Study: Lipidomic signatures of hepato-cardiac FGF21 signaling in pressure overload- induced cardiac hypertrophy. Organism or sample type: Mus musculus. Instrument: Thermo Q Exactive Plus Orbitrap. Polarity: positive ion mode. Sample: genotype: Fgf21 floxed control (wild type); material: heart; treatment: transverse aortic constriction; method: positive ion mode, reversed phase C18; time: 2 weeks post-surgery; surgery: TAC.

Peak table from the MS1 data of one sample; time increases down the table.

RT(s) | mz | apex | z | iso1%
970 | 981.7871 | 5.9e5 | - | -
970 | 390.2482 | 2.1e5 | - | -
970 | 444.2954 | 1.8e5 | - | -
970 | 758.5687 | 1.6e5 | - | -
972 | 888.7789 | 1.0e6 | - | -
972 | 1044.8952 | 5.5e5 | - | -
972 | 418.2797 | 3.1e5 | - | -
972 | 1473.9731 | 1.4e5 | - | -
972 | 446.2747 | 1.2e5 | - | -
974 | 1028.8631 | 9.6e5 | 1 | 66
974 | 930.8249 | 7.8e5 | - | -
974 | 374.2533 | 3.5e5 | - | -
974 | 227.2057 | 2.1e5 | - | -
974 | 394.2795 | 2.0e5 | - | -
974 | 506.3324 | 1.5e5 | - | -
974 | 692.5225 | 1.2e5 | - | -
974 | 634.5407 | 1.1e5 | - | -
977 | 978.8220 | 1.8e6 | 1 | 78
977 | 1036.9247 | 1.8e6 | 1 | 77
977 | 858.7918 | 1.8e6 | - | -
977 | 914.7973 | 1.7e6 | 1 | 84
977 | 1048.9257 | 1.4e6 | 1 | 78
977 | 957.7865 | 1.0e6 | 1 | 72
977 | 1062.9415 | 1.0e6 | 1 | 85
977 | 1054.8791 | 2.3e5 | - | -
977 | 492.3530 | 1.0e5 | - | -
979 | 883.7948 | 1.8e6 | 1 | 71
979 | 964.8322 | 1.6e6 | - | -
979 | 990.8480 | 7.5e5 | - | -
979 | 563.5396 | 4.9e5 | - | -
979 | 364.2322 | 1.5e5 | - | -
981 | 334.2214 | 2.2e5 | - | -
981 | 474.3060 | 2.1e5 | - | -
981 | 227.1751 | 1.7e5 | - | -
981 | 320.2064 | 1.7e5 | - | -
981 | 760.5860 | 1.2e5 | - | -
981 | 181.1222 | 9.6e4 | - | -
981 | 330.2642 | 8.9e4 | - | -
983 | 960.8680 | 1.8e6 | 1 | 63
983 | 892.8118 | 1.6e6 | - | -
983 | 986.8830 | 1.5e6 | 1 | 72
983 | 998.8828 | 1.2e6 | 1 | 69
983 | 970.8541 | 1.2e6 | 1 | 63
983 | 908.8627 | 8.1e5 | 1 | 48
983 | 1012.8973 | 5.6e5 | 1 | 71
983 | 313.2728 | 2.1e5 | - | -
983 | 434.2746 | 2.0e5 | - | -
983 | 272.1851 | 1.6e5 | - | -
983 | 352.3049 | 1.5e5 | - | -
983 | 614.4842 | 1.5e5 | - | -
983 | 394.3524 | 1.4e5 | - | -
983 | 342.2269 | 1.4e5 | - | -
983 | 529.4143 | 1.2e5 | - | -
985 | 910.8209 | 1.8e6 | 1 | 63
985 | 933.7861 | 1.7e6 | 1 | 61
985 | 885.8103 | 9.0e5 | - | -
985 | 605.5501 | 6.5e5 | - | -
985 | 959.8019 | 6.5e5 | - | -
985 | 575.5025 | 5.7e5 | - | -
985 | 520.3480 | 1.7e5 | - | -
985 | 386.2898 | 1.7e5 | - | -
985 | 512.4159 | 1.2e5 | - | -
987 | 1038.9407 | 1.2e6 | - | -
987 | 1021.8965 | 9.2e5 | - | -
987 | 1030.8781 | 7.9e5 | 1 | 80
987 | 388.2690 | 4.1e5 | - | -
987 | 1074.9409 | 3.8e5 | 1 | 92
989 | 1023.9133 | 1.1e6 | - | -
989 | 1050.9408 | 7.5e5 | 1 | 72
989 | 1049.9290 | 5.9e5 | - | -
991 | 886.8227 | 1.6e6 | 1 | 62
991 | 1064.9567 | 5.6e5 | 1 | 79
991 | 891.8012 | 5.3e5 | - | -
993 | 968.8637 | 1.3e6 | - | -
993 | 992.8630 | 5.2e5 | - | -
993 | 1076.9572 | 3.5e5 | 1 | 65
995 | 936.8377 | 1.7e6 | - | -
995 | 1018.8784 | 2.8e5 | - | -
997 | 935.8031 | 1.4e6 | 1 | 69
997 | 909.7878 | 1.2e6 | - | -
997 | 894.8488 | 1.1e6 | 1 | 68
997 | 577.5187 | 9.6e5 | - | -
997 | 603.5345 | 9.5e5 | 1 | 41
997 | 962.8229 | 8.1e5 | - | -
997 | 962.8534 | 7.7e5 | - | -
997 | 936.8940 | 6.6e5 | 1 | 52
997 | 1014.9140 | 5.1e5 | - | -
997 | 444.3319 | 1.4e5 | - | -
997 | 458.4203 | 1.1e5 | - | -
997 | 442.3163 | 1.0e5 | - | -
997 | 388.2327 | 1.0e5 | - | -
997 | 676.6720 | 9.1e4 | - | -
997 | 736.5431 | 9.0e4 | - | -
997 | 213.1594 | 8.2e4 | - | -
1000 | 961.8190 | 8.2e5 | - | -
1000 | 1052.9565 | 6.5e5 | 1 | 71
1000 | 938.8501 | 5.7e5 | - | -
1000 | 1066.9718 | 5.6e5 | 1 | 66
1002 | 1032.8949 | 9.0e5 | 1 | 71
1002 | 912.8363 | 5.9e5 | 1 | 64
1002 | 1090.9726 | 2.7e5 | - | -
1003 | 1008.8944 | 1.3e6 | 1 | 65
1003 | 1092.9884 | 2.0e5 | 1 | 60
1003 | 1079.9769 | 1.3e5 | - | -
1003 | 195.1227 | 7.2e4 | - | -
1005 | 971.8553 | 1.2e5 | - | -
1005 | 187.0614 | 7.1e4 | - | -
1006 | 888.8387 | 1.1e6 | 1 | 65
1006 | 866.8178 | 8.8e5 | 1 | 59
1006 | 904.8700 | 7.1e5 | - | -
1006 | 1035.9135 | 4.2e5 | - | -
1008 | 990.8848 | 5.6e5 | 1 | 75
1010 | 964.8693 | 1.0e6 | 1 | 73
1010 | 914.8540 | 5.4e5 | 1 | 59
1010 | 1034.9463 | 1.6e5 | - | -
1010 | 1048.9628 | 1.4e5 | - | -
1010 | 372.3467 | 7.9e4 | - | -
1010 | 625.6441 | 7.1e4 | - | -
1011 | 938.8539 | 9.0e5 | 1 | 67
1011 | 963.8349 | 8.7e5 | 1 | 74
1013 | 1026.9424 | 1.8e6 | 1 | 74
1013 | 990.9416 | 1.4e6 | 1 | 72
1013 | 1054.9731 | 1.3e6 | 1 | 77
1013 | 1068.9888 | 1.1e6 | 1 | 78
1013 | 959.8621 | 1.0e6 | - | -
1013 | 922.8801 | 8.0e5 | 1 | 66
1013 | 937.8195 | 6.8e5 | 1 | 69
1013 | 989.8507 | 4.5e5 | 1 | 76
1013 | 806.7961 | 1.8e5 | - | -
1013 | 374.2896 | 1.0e5 | - | -
1013 | 758.5695 | 7.8e4 | - | -
1014 | 1010.9105 | 8.6e5 | 1 | 77
1014 | 1080.9877 | 1.8e5 | 1 | 66
1014 | 1060.9265 | 1.7e5 | 1 | 70
1014 | 1095.0045 | 1.4e5 | 1 | 87
1014 | 1008.9304 | 1.3e5 | 1 | 65
1016 | 966.8825 | 4.3e5 | 1 | 70
1016 | 940.8696 | 3.6e5 | 1 | 70
1017 | 1105.9929 | 7.0e4 | - | -
1017 | 858.8276 | 3.3e5 | - | -
1017 | 1036.9263 | 2.8e5 | - | -
1017 | 1079.9775 | 1.2e5 | - | -
1018 | 832.8119 | 3.3e5 | 1 | 61
1019 | 946.8804 | 1.6e6 | 1 | 69
1019 | 920.8647 | 8.5e5 | 1 | 65
1019 | 998.9115 | 5.2e5 | - | -
1019 | 984.9327 | 2.0e5 | - | -
1019 | 951.8357 | 1.3e5 | 1 | 61
1020 | 972.8959 | 1.5e6 | 1 | 69
1020 | 864.8387 | 9.0e5 | 1 | 57
1020 | 942.8858 | 5.1e5 | 1 | 67
1020 | 894.8490 | 3.7e5 | 1 | 57
1020 | 958.9174 | 3.3e5 | 1 | 78
1020 | 986.9473 | 1.9e5 | - | -
1020 | 977.8515 | 1.2e5 | - | -
1022 | 916.8700 | 8.8e5 | 1 | 67
1022 | 890.8544 | 8.6e5 | 1 | 62
1022 | 932.9017 | 3.3e5 | - | -
1022 | 1037.9299 | 2.1e5 | - | -
1022 | 974.9476 | 1.8e5 | - | -
1023 | 992.9009 | 2.7e5 | - | -
1024 | 1056.9893 | 1.0e6 | 1 | 73
1026 | 1028.9589 | 1.7e6 | 1 | 72
1026 | 1012.9267 | 1.5e6 | 1 | 79
1026 | 1071.0052 | 1.0e6 | 1 | 78
1026 | 1054.9744 | 5.2e5 | 1 | 77
1026 | 991.8668 | 3.3e5 | 1 | 68
1026 | 1097.0208 | 3.1e5 | 1 | 74
1026 | 1083.0053 | 2.8e5 | 1 | 95
1026 | 666.6875 | 8.9e4 | - | -
1026 | 1002.9429 | 1.8e6 | 1 | 70
1026 | 1044.9892 | 1.1e6 | 1 | 68
1026 | 976.9276 | 7.8e5 | 1 | 71
1026 | 1018.9737 | 5.2e5 | 1 | 67
1026 | 965.8512 | 3.7e5 | 1 | 68
1026 | 939.8352 | 1.7e5 | - | -
1027 | 908.8644 | 1.4e6 | 1 | 63
1027 | 950.9122 | 4.8e5 | 1 | 68
1027 | 992.9582 | 2.9e5 | 1 | 80
1027 | 834.8279 | 2.6e5 | 1 | 57
1027 | 1038.9409 | 1.5e5 | 1 | 84
1028 | 994.9151 | 1.1e5 | - | -
1029 | 886.8594 | 1.2e5 | 1 | 68
1030 | 860.8441 | 2.2e5 | 1 | 58
1030 | 968.9008 | 1.2e5 | - | -
1030 | 902.8909 | 7.5e4 | - | -
1032 | 1026.9433 | 1.1e5 | - | -
1033 | 974.9120 | 7.7e5 | 1 | 72
1033 | 918.8857 | 5.3e5 | 1 | 60
1033 | 960.9329 | 2.2e5 | 1 | 65
1033 | 1127.0632 | 1.7e5 | 1 | 78
1033 | 970.9167 | 1.6e5 | - | -
1033 | 988.9626 | 1.2e5 | 1 | 69
1034 | 1000.9276 | 4.9e5 | 1 | 73
1034 | 948.8964 | 4.4e5 | 1 | 66
1034 | 944.9014 | 3.1e5 | 1 | 68
1034 | 619.6031 | 2.3e5 | - | -
1034 | 922.8806 | 1.8e5 | 1 | 73
1034 | 986.9489 | 1.3e5 | 1 | 76
1034 | 991.9431 | 1.3e5 | - | -
1034 | 1002.9787 | 1.3e5 | 1 | 71
1035 | 892.8700 | 5.2e5 | 1 | 56
1035 | 934.9175 | 2.3e5 | 1 | 68
1035 | 962.9464 | 1.5e5 | - | -
1035 | 1028.9946 | 8.1e4 | - | -
1036 | 848.8439 | 9.1e4 | - | -
1036 | 874.8595 | 6.9e4 | - | -
1037 | 1014.9431 | 9.9e5 | 1 | 71
1037 | 1056.9910 | 4.1e5 | 1 | 72
1037 | 1099.0375 | 2.2e5 | 1 | 88
1037 | 1085.0215 | 2.1e5 | 1 | 78
1037 | 1019.8987 | 9.1e4 | - | -
1038 | 1040.9588 | 2.4e5 | 1 | 83
1038 | 1083.0071 | 1.1e5 | - | -
1039 | 988.9274 | 1.8e6 | 1 | 68
1039 | 1030.9749 | 6.9e5 | 1 | 78
1039 | 1073.0211 | 4.2e5 | 1 | 73
1039 | 1059.0050 | 4.1e5 | 1 | 68
1039 | 993.8829 | 1.4e5 | 1 | 64
1040 | 962.9116 | 1.0e6 | 1 | 65
1040 | 1004.9592 | 4.0e5 | 1 | 68
1040 | 936.8961 | 3.2e5 | 1 | 67
1040 | 1047.0056 | 2.7e5 | 1 | 70
1040 | 978.9437 | 1.5e5 | - | -
1040 | 562.4032 | 7.0e4 | - | -
1041 | 862.8591 | 3.1e5 | 1 | 56
1043 | 888.8749 | 1.0e5 | - | -
1045 | 1002.9431 | 3.0e5 | 1 | 69
1046 | 976.9274 | 2.1e5 | 1 | 60
1046 | 946.9168 | 1.9e5 | 1 | 78
1046 | 1028.9588 | 1.4e5 | 1 | 67
1046 | 950.9116 | 1.3e5 | 1 | 58
1046 | 988.9643 | 1.0e5 | - | -
1047 | 920.9010 | 2.0e5 | 1 | 66
1047 | 972.9324 | 9.3e4 | 1 | 76
1049 | 1042.9744 | 2.6e5 | 1 | 66
1049 | 1085.0224 | 9.7e4 | - | -
1051 | 1016.9588 | 5.3e5 | 1 | 72
1051 | 1059.0066 | 2.2e5 | 1 | 75
1051 | 1101.0531 | 1.4e5 | 1 | 74
1051 | 1087.0363 | 1.2e5 | 1 | 87
1051 | 1068.9904 | 1.0e5 | 1 | 79
1052 | 1086.0256 | 7.9e4 | - | -
1052 | 990.9432 | 3.5e5 | 1 | 68
1052 | 1095.0062 | 1.7e5 | - | -
1052 | 1032.9909 | 1.6e5 | 1 | 60
1052 | 1075.0375 | 9.2e4 | - | -
1053 | 964.9277 | 1.4e5 | 1 | 62
1054 | 890.8905 | 6.6e5 | 1 | 62
1056 | 1030.9743 | 1.1e5 | 1 | 63
1060 | 1277.1667 | 3.0e5 | 1 | 95
1060 | 380.2639 | 8.6e4 | - | -
1061 | 432.2953 | 3.3e5 | - | -
1061 | 1044.9897 | 2.8e5 | 1 | 77
1061 | 420.2953 | 2.2e5 | - | -
1061 | 490.3373 | 2.1e5 | 1 | 24
1061 | 460.3267 | 2.0e5 | - | -
1061 | 786.7005 | 8.9e4 | - | -
1061 | 308.1853 | 8.1e4 | - | -
1061 | 332.2091 | 7.8e4 | - | -
1062 | 1097.0212 | 3.6e5 | - | -
1062 | 476.3216 | 2.4e5 | - | -
1062 | 344.2426 | 2.2e5 | - | -
1062 | 1071.0054 | 1.5e5 | 1 | 75
1062 | 502.3737 | 1.4e5 | - | -
1062 | 346.2583 | 1.0e5 | - | -
1062 | 384.2742 | 1.0e5 | - | -
1062 | 779.5933 | 6.9e4 | - | -
1063 | 1018.9742 | 1.2e5 | - | -
1063 | 1167.0958 | 1.1e5 | - | -
1064 | 1123.0372 | 5.8e5 | 1 | 81
1068 | 1111.0374 | 8.2e4 | - | -
1073 | 1073.0215 | 9.8e4 | 1 | 87
1073 | 1125.0529 | 9.0e5 | 1 | 81
1073 | 1167.1007 | 2.8e5 | 1 | 87
1073 | 1099.0372 | 2.7e5 | 1 | 73
1073 | 1195.1304 | 2.3e5 | 1 | 85
1073 | 1209.1466 | 2.1e5 | 1 | 85
1073 | 1141.0848 | 8.8e4 | - | -
1073 | 250.1436 | 7.3e4 | - | -
1074 | 1151.0685 | 3.7e5 | 1 | 88
1074 | 378.2482 | 1.7e5 | - | -
1075 | 389.2726 | 8.4e4 | - | -
1079 | 1291.1827 | 1.6e5 | 1 | 110
1079 | 723.5308 | 1.3e5 | - | -
1079 | 336.2005 | 7.5e4 | - | -
1083 | 1127.0687 | 3.3e5 | 1 | 76
1083 | 1101.0528 | 1.4e5 | - | -
1083 | 1169.1163 | 1.1e5 | 1 | 88
1084 | 1153.0842 | 4.8e5 | 1 | 86
1084 | 1195.1317 | 1.9e5 | 1 | 79
1084 | 1179.0999 | 1.1e5 | 1 | 93
1086 | 1399.3128 | 2.8e5 | 1 | 101
1088 | 197.1172 | 7.5e4 | - | -
1089 | 487.3590 | 9.1e4 | - | -
1092 | 1155.1000 | 2.4e5 | 1 | 75
1093 | 1181.1157 | 1.7e5 | 1 | 86
1093 | 428.3369 | 7.9e4 | - | -
1093 | 578.3900 | 7.0e4 | - | -
1095 | 396.4562 | 9.4e4 | - | -
1096 | 358.2225 | 8.9e4 | - | -
1096 | 360.2747 | 7.9e4 | - | -
1098 | 442.2800 | 7.1e4 | - | -
1100 | 400.2691 | 1.5e5 | - | -
1100 | 1183.1307 | 1.2e5 | 1 | 84
1101 | 260.1490 | 7.1e4 | - | -
1101 | 1209.1461 | 7.1e4 | - | -
1102 | 634.4528 | 1.2e5 | - | -
1102 | 678.4791 | 8.8e4 | - | -
1103 | 404.3003 | 1.6e5 | - | -
1105 | 658.5105 | 8.4e4 | - | -
1105 | 151.1117 | 7.0e4 | - | -
1106 | 556.4422 | 1.1e5 | - | -
1106 | 187.1053 | 6.8e4 | - | -
1107 | 661.4928 | 8.6e4 | - | -
1107 | 560.3792 | 9.5e4 | - | -
1107 | 418.2434 | 7.7e4 | - | -
1107 | 433.2988 | 7.3e4 | - | -
1108 | 665.4603 | 7.2e4 | - | -
1109 | 356.2430 | 1.3e5 | - | -
1109 | 450.3576 | 1.1e5 | - | -
1110 | 370.2584 | 1.3e5 | - | -
1110 | 492.4047 | 1.3e5 | - | -
1110 | 422.2694 | 6.8e4 | - | -
1111 | 402.2847 | 3.0e5 | - | -
1111 | 472.3563 | 9.5e4 | - | -
1111 | 792.5697 | 8.1e4 | - | -
1112 | 400.3055 | 8.7e4 | - | -
1112 | 348.2012 | 7.8e4 | - | -
1112 | 455.3876 | 7.4e4 | - | -
1113 | 219.1378 | 7.8e4 | - | -
1114 | 516.3322 | 2.4e5 | - | -
1114 | 376.2689 | 2.2e5 | - | -
1114 | 502.3370 | 1.5e5 | - | -
1114 | 466.4103 | 8.2e4 | - | -
1114 | 501.3996 | 8.0e4 | - | -
1114 | 506.3690 | 8.0e4 | - | -
1115 | 764.5746 | 1.6e6 | - | -
1115 | 752.5655 | 2.9e5 | - | -
1116 | 448.2903 | 2.2e5 | - | -
1116 | 416.3004 | 2.1e5 | - | -
1116 | 500.3711 | 2.0e5 | - | -
1116 | 372.2376 | 1.0e5 | - | -
1116 | 584.4736 | 8.9e4 | - | -
1116 | 522.3639 | 7.7e4 | - | -
1117 | 304.2115 | 8.1e4 | - | -
1117 | 564.3745 | 7.4e4 | - | -
1117 | 487.3928 | 7.3e5 | - | -
1117 | 504.3530 | 1.8e5 | - | -
1117 | 153.0909 | 1.3e5 | - | -
1117 | 227.1276 | 1.1e5 | - | -
1117 | 573.4404 | 1.1e5 | - | -
1117 | 441.3616 | 9.0e4 | - | -
1118 | 446.3110 | 3.2e5 | - | -
1118 | 372.3106 | 8.0e4 | - | -
1119 | 765.5779 | 8.2e5 | - | -
1119 | 504.3161 | 1.0e5 | - | -
1119 | 269.2472 | 7.5e4 | - | -
1120 | 478.3891 | 2.9e5 | 1 | 32
1120 | 488.3960 | 2.5e5 | - | -
1120 | 478.3011 | 1.1e5 | - | -
1121 | 660.4895 | 2.4e5 | - | -
1121 | 408.2953 | 1.5e5 | - | -
1121 | 548.3795 | 1.2e5 | - | -
1121 | 318.2271 | 7.6e4 | - | -
1121 | 604.4059 | 7.0e4 | - | -
1121 | 486.3555 | 3.4e5 | - | -
1121 | 516.4276 | 2.9e5 | - | -
1121 | 390.2846 | 2.2e5 | - | -
1121 | 704.5156 | 2.1e5 | 1 | 34
1121 | 530.3691 | 9.5e4 | - | -
1121 | 167.1066 | 8.6e4 | - | -
1121 | 562.3588 | 8.3e4 | - | -
1121 | 590.3902 | 7.1e4 | - | -
1121 | 160.0863 | 6.9e4 | - | -
1121 | 512.5040 | 6.7e4 | - | -
1122 | 529.4400 | 4.1e5 | - | -
1122 | 572.4371 | 3.7e5 | - | -
1122 | 502.4117 | 3.2e5 | - | -
1122 | 546.4002 | 1.7e5 | 1 | 30
1122 | 386.2535 | 1.7e5 | - | -
1122 | 474.3425 | 1.6e5 | - | -
1122 | 195.1379 | 1.2e5 | - | -
1122 | 532.3484 | 1.2e5 | - | -
1122 | 540.4474 | 1.1e5 | - | -
1122 | 544.3849 | 7.8e4 | - | -
1122 | 171.1015 | 7.7e4 | - | -
1122 | 446.3477 | 7.2e4 | - | -
1122 | 187.1440 | 7.2e4 | - | -
1122 | 403.2884 | 7.1e4 | - | -
1123 | 290.1594 | 1.3e5 | - | -
1123 | 414.2848 | 1.1e5 | - | -
1123 | 534.3277 | 7.6e4 | - | -
1123 | 209.1172 | 7.6e4 | - | -
1123 | 422.3837 | 7.5e4 | - | -
1124 | 473.3771 | 2.9e5 | - | -
1124 | 472.3270 | 1.2e5 | - | -
1124 | 350.2532 | 6.7e4 | - | -
1125 | 315.2311 | 1.7e5 | - | -
1126 | 766.5809 | 2.2e5 | - | -
